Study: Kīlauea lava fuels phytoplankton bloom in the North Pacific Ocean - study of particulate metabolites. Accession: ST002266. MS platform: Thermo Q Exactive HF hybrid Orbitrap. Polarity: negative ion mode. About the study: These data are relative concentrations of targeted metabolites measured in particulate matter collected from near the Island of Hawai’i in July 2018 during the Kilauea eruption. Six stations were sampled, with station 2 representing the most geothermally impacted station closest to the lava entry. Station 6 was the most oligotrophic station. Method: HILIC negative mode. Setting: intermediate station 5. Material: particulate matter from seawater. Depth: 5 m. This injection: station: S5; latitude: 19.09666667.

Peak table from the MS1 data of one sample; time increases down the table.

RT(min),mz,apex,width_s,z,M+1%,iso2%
14.89,434.816,2.5e5,10,-,-,-
14.89,194.228,1.6e5,7,-,-,-
14.90,205.159,2.8e5,8,-,-,-
14.90,61.027,2.2e5,12,-,-,-
14.92,96.984,2.5e5,8,-,-,-
14.93,283.265,3.2e5,127,-,-,-
14.93,278.880,1.8e5,18,-,-,-
14.96,91.021,2.8e5,7,-,-,-
14.96,141.001,2.2e5,23,-,-,-
14.98,98.966,2.8e5,8,-,-,-
14.98,184.007,2.2e5,17,-,-,-
14.98,450.779,2.1e5,19,-,-,-
14.99,92.050,2.1e5,17,-,-,-
15.05,352.812,2.2e5,17,-,-,-
15.05,258.874,1.3e5,17,-,-,-
15.07,227.705,2.3e5,19,-,-,-
15.07,274.888,1.7e5,10,-,-,-
15.08,97.030,2.1e5,10,-,-,-
15.08,88.003,2.1e5,17,-,-,-
15.10,272.855,2.9e5,11,-,-,-
15.10,170.883,2.8e5,26,-,-,-
15.10,60.947,2.1e5,19,-,-,-
15.10,96.996,1.1e5,5,-,-,-
15.13,180.912,2.6e5,28,-,-,-
15.13,61.027,2.2e5,21,-,-,-
15.16,134.894,3.3e5,5,-,-,-
15.16,338.831,1.4e5,12,-,-,-
15.17,249.970,1.8e5,22,-,-,-
15.17,60.973,1.8e5,14,-,-,-
15.17,155.906,1.3e5,6,-,-,-
15.21,61.017,1.8e5,18,-,-,-
15.21,75.008,1.6e5,48,-,-,-
15.22,60.947,2.1e5,6,-,-,-
15.22,60.967,1.8e5,17,-,-,-
15.22,96.870,1.1e5,6,-,-,-
15.22,120.944,1.0e5,6,-,-,-
15.24,442.791,1.6e5,6,-,-,-
15.24,326.848,1.4e5,18,-,-,-
15.24,120.954,1.1e5,17,-,-,-
15.25,333.838,1.6e5,24,-,-,-
15.25,60.957,1.6e5,6,-,-,-
15.25,446.787,8.2e4,9,-,-,-
15.25,308.048,6.6e4,6,-,-,-
15.27,443.789,1.4e5,5,-,-,-
15.27,61.010,1.0e5,6,-,-,-
15.27,495.769,9.5e4,10,-,-,-
15.27,284.268,7.5e4,6,-,-,-
15.28,87.008,8.3e4,23,-,-,-
15.30,98.966,2.9e5,57,-,-,-
15.30,325.849,2.2e5,17,-,-,-
15.30,116.933,2.1e5,61,-,-,-
15.30,350.868,1.4e5,31,-,-,-
15.30,175.936,1.1e5,26,-,-,-
15.30,101.023,1.1e5,39,-,-,-
15.30,149.008,9.2e4,12,-,-,-
15.31,212.834,1.2e5,31,-,-,-
15.31,61.004,1.1e5,6,-,-,-
15.31,165.019,9.2e4,26,-,-,-
15.33,191.019,1.2e5,19,-,-,-
15.33,385.818,8.3e4,22,-,-,-
15.34,96.714,1.3e5,7,-,-,-
15.36,277.865,9.4e4,11,-,-,-
15.36,393.807,8.2e4,18,-,-,-
15.38,132.056,2.7e5,7,-,-,-
15.38,213.074,2.5e5,9,-,-,-
15.38,91.029,2.0e5,6,-,-,-
15.38,94.956,1.8e5,38,-,-,-
15.38,156.926,9.1e4,19,-,-,-
15.39,214.832,1.1e5,35,-,-,-
15.42,117.018,1.3e5,27,-,-,-
15.42,445.787,8.2e4,11,-,-,-
15.44,89.023,9.9e4,58,-,-,-
15.45,61.011,1.1e5,4,-,-,-
15.45,134.960,8.4e4,27,-,-,-
15.47,132.867,1.8e5,36,-,-,-
15.47,338.832,1.1e5,15,-,-,-
15.47,199.170,7.7e4,27,-,-,-
15.47,436.799,7.3e4,11,-,-,-
15.47,446.786,6.8e4,7,-,-,-
15.47,386.319,6.4e4,7,-,-,-
15.48,252.915,2.4e5,18,-,-,-
15.48,60.957,2.0e5,46,-,-,-
15.48,108.936,1.7e5,22,-,-,-
15.48,176.933,1.5e5,28,-,-,-
15.48,276.866,1.3e5,21,-,-,-
15.48,98.024,1.2e5,11,-,-,-
15.48,60.974,8.6e4,10,-,-,-
15.50,284.855,1.3e5,14,-,-,-
15.50,345.823,8.7e4,13,-,-,-
15.50,121.043,8.2e4,18,-,-,-
15.50,296.838,7.7e4,8,-,-,-
15.50,149.008,6.6e4,8,-,-,-
15.51,227.882,1.0e5,9,-,-,-
15.53,92.959,3.3e5,140,-,-,-
15.53,72.992,6.5e4,6,-,-,-
15.53,257.877,5.7e4,11,-,-,-
15.53,94.029,5.6e4,7,-,-,-
15.55,228.070,8.6e4,30,-,-,-
15.55,85.028,7.0e4,23,-,-,-
15.55,157.011,5.7e4,10,-,-,-
15.56,450.780,8.7e4,13,-,-,-
15.58,326.350,8.6e4,10,-,-,-
15.58,103.988,8.2e4,31,-,-,-
15.59,96.714,8.2e4,13,-,-,-
15.61,88.987,2.3e5,17,-,-,-
15.61,210.972,9.2e4,11,-,-,-
15.61,170.883,9.1e4,9,-,-,-
15.62,95.979,1.5e5,116,-,-,-
15.62,128.967,8.0e4,12,-,-,-
15.64,394.805,9.5e4,11,-,-,-
15.64,227.882,6.6e4,9,-,-,-
15.64,61.037,5.6e4,9,-,-,-
15.65,333.838,8.5e4,6,-,-,-
15.65,149.962,8.4e4,8,-,-,-
15.65,112.985,6.2e4,15,-,-,-
15.67,274.888,7.9e4,31,-,-,-
15.68,212.905,5.3e4,8,-,-,-
15.72,287.850,8.4e4,6,-,-,-
15.72,150.950,6.2e4,14,-,-,-
15.73,176.956,1.0e5,35,-,-,-
15.73,435.802,8.2e4,4,-,-,-
15.73,130.983,7.5e4,4,-,-,-
15.73,98.024,6.6e4,6,-,-,-
15.73,103.039,4.8e4,7,-,-,-
15.75,248.871,5.1e4,5,-,-,-
15.76,210.908,2.6e5,80,-,-,-
15.76,61.027,1.8e5,27,-,-,-
15.76,235.870,1.0e5,37,-,-,-
15.76,190.918,7.1e4,9,-,-,-
15.78,132.056,1.9e5,8,-,-,-
15.78,91.029,8.9e4,7,-,-,-
15.78,405.791,5.5e4,6,-,-,-
15.81,196.928,1.1e5,72,-,-,-
15.82,61.036,1.4e5,42,-,-,-
15.82,247.872,1.1e5,17,-,-,-
15.86,60.967,1.3e5,18,-,-,-
15.87,60.869,3.3e5,6,-,-,-
15.89,130.983,1.0e5,43,-,-,-
15.89,117.018,7.5e4,15,-,-,-
15.89,236.852,7.2e4,12,-,-,-
15.89,338.832,5.8e4,6,-,-,-
15.90,314.829,3.3e5,16,-,-,-
15.90,162.893,2.8e5,13,-,-,-
15.90,91.029,1.9e5,7,-,-,-
15.90,61.011,9.5e4,11,-,-,-
15.90,165.019,8.4e4,16,-,-,-
15.90,157.012,5.8e4,9,-,-,-
15.90,96.941,5.5e4,10,-,-,-
15.92,316.827,2.3e5,19,-,-,-
15.92,156.894,2.2e5,12,-,-,-
15.92,160.892,2.2e5,11,-,-,-
15.92,164.895,1.3e5,13,-,-,-
15.92,161.893,1.3e5,16,-,-,-
15.92,239.851,7.0e4,9,-,-,-
15.92,270.066,6.4e4,19,-,-,-
15.93,322.830,2.2e5,17,-,-,-
15.93,132.056,2.2e5,7,-,-,-
15.93,319.828,1.9e5,16,-,-,-
15.93,158.892,1.1e5,12,-,-,-
15.95,109.040,2.8e5,7,-,-,-
15.95,159.893,1.9e5,15,-,-,-
15.95,242.850,9.4e4,14,-,-,-
15.95,87.008,8.2e4,6,-,-,-
15.95,241.870,5.8e4,8,-,-,-
15.97,60.957,1.9e5,23,-,-,-
15.98,150.950,6.5e4,15,-,-,-
15.98,206.163,5.0e4,7,-,-,-
16.00,61.002,1.9e5,8,-,-,-
16.05,61.009,1.3e5,42,-,-,-
16.05,227.700,1.3e5,29,-,-,-
16.06,140.982,1.1e5,9,-,-,-
16.06,283.637,9.6e4,374,-,-,-
16.06,60.979,7.9e4,5,-,-,-
16.08,98.966,2.3e5,68,-,-,-
16.08,143.915,1.9e5,25,-,-,-
16.08,256.236,9.1e4,20,-,-,-
16.09,214.833,6.1e4,10,-,-,-
16.11,132.056,2.2e5,14,-,-,-
16.11,121.051,1.7e5,11,-,-,-
16.11,117.040,1.2e5,58,-,-,-
16.11,148.051,1.1e5,9,-,-,-
16.11,228.070,1.1e5,12,-,-,-
16.11,134.035,9.3e4,9,-,-,-
16.11,85.028,8.9e4,13,-,-,-
16.11,163.062,7.6e4,9,-,-,-
16.11,254.919,7.5e4,16,-,-,-
16.11,386.034,7.5e4,9,-,-,-
16.11,192.911,7.5e4,15,-,-,-
16.12,101.060,1.4e5,17,-,-,-
16.14,96.976,1.1e5,24,-,-,-
16.14,337.834,9.3e4,6,-,-,-
16.15,109.040,2.4e5,6,-,-,-
16.15,61.011,1.2e5,10,-,-,-
16.15,180.912,8.6e4,24,-,-,-
16.15,212.835,6.2e4,7,-,-,-
16.17,60.869,2.9e5,8,-,-,-
16.17,60.973,1.2e5,51,-,-,-
16.17,61.016,9.1e4,10,-,-,-
16.17,140.965,6.7e4,38,-,-,-
16.18,133.984,2.5e5,68,-,-,-
